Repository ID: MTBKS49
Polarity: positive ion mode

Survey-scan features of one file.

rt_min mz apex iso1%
18.71 344.807 4.7e1 -
18.71 161.968 4.4e1 -
18.71 261.852 3.6e1 -
18.71 149.023 3.0e1 -
18.71 140.952 5.7e1 -
18.71 491.745 5.5e1 -
18.72 253.848 3.4e1 -
18.72 340.809 3.1e1 -
18.73 403.750 4.4e1 -
18.73 376.836 2.4e1 -
18.74 149.933 5.0e1 -
18.74 116.952 4.4e1 -
18.74 337.807 3.8e1 -
18.74 446.735 3.1e1 -
18.74 223.068 3.0e1 -
18.74 336.809 2.8e1 -
18.75 139.988 1.0e2 -
18.75 258.871 5.4e1 -
18.75 131.931 2.9e1 -
18.76 185.982 2.7e1 -
18.76 116.954 6.0e1 -
18.76 489.739 5.7e1 -
18.76 259.852 5.1e1 -
18.76 117.979 2.9e1 -
18.76 359.812 2.8e1 -
18.76 223.983 2.7e1 -
18.76 399.743 2.6e1 -
18.77 338.808 3.6e1 -
18.78 378.833 5.2e1 -
18.78 487.745 4.9e1 -
18.78 377.832 4.1e1 -
18.78 298.854 3.7e1 -
18.79 405.743 3.4e1 -
18.80 257.848 3.5e1 -
18.80 256.850 3.4e1 -
18.81 338.811 3.5e1 -
18.81 263.866 3.1e1 -
18.81 347.895 2.7e1 -
18.81 346.806 2.4e1 -
18.82 491.742 4.7e1 -
18.82 381.836 5.5e1 -
18.82 255.852 2.3e1 -
18.83 161.970 3.2e1 -
18.83 103.962 3.0e1 -
18.83 363.820 2.4e1 -
18.84 341.810 6.3e1 -
18.84 149.932 4.6e1 -
18.84 144.963 4.2e1 -
18.84 188.974 3.0e1 -
18.85 342.810 5.2e1 -
18.85 185.985 3.8e1 -
18.85 183.969 3.4e1 -
18.85 248.857 3.0e1 -
18.86 487.741 4.6e1 -
18.86 246.859 3.9e1 -
18.86 344.808 3.5e1 -
18.86 490.752 3.2e1 -
18.86 409.746 2.5e1 -
18.87 285.840 2.5e1 -
18.87 345.806 4.7e1 -
18.87 146.954 3.7e1 -
18.89 142.988 7.0e1 -
18.89 343.805 5.2e1 -
18.89 265.863 2.4e1 -
18.90 381.839 5.5e1 -
18.90 362.818 2.5e1 -
18.91 379.841 4.9e1 -
18.91 223.063 4.2e1 -
18.91 223.986 2.3e1 -
18.92 339.810 5.2e1 -
18.92 118.947 4.3e1 -
18.92 257.845 3.2e1 -
18.92 488.745 2.9e1 -
18.92 338.813 2.8e1 -
18.92 261.854 2.8e1 -
18.92 404.753 2.4e1 -
18.92 117.933 3.4e1 -
18.93 443.760 2.7e1 -
18.94 335.810 2.4e1 -
18.95 339.812 5.9e1 -
18.95 187.976 2.6e1 -
18.96 363.812 2.3e1 -
18.97 155.967 2.6e1 -
18.98 490.740 3.9e1 -
18.98 117.959 3.5e1 -
18.98 248.865 2.4e1 -
18.98 385.841 5.7e1 -
18.98 258.875 4.0e1 -
18.98 377.839 3.6e1 -
18.99 386.833 5.1e1 -
18.99 381.834 4.6e1 -
19.00 491.738 4.3e1 -
19.01 343.811 4.9e1 -
19.01 493.732 3.4e1 47
19.02 340.805 3.8e1 -
19.02 404.747 3.3e1 -
19.03 382.835 6.8e1 -
19.03 281.048 5.4e1 -
19.03 117.956 3.8e1 -
19.03 486.737 2.6e1 -
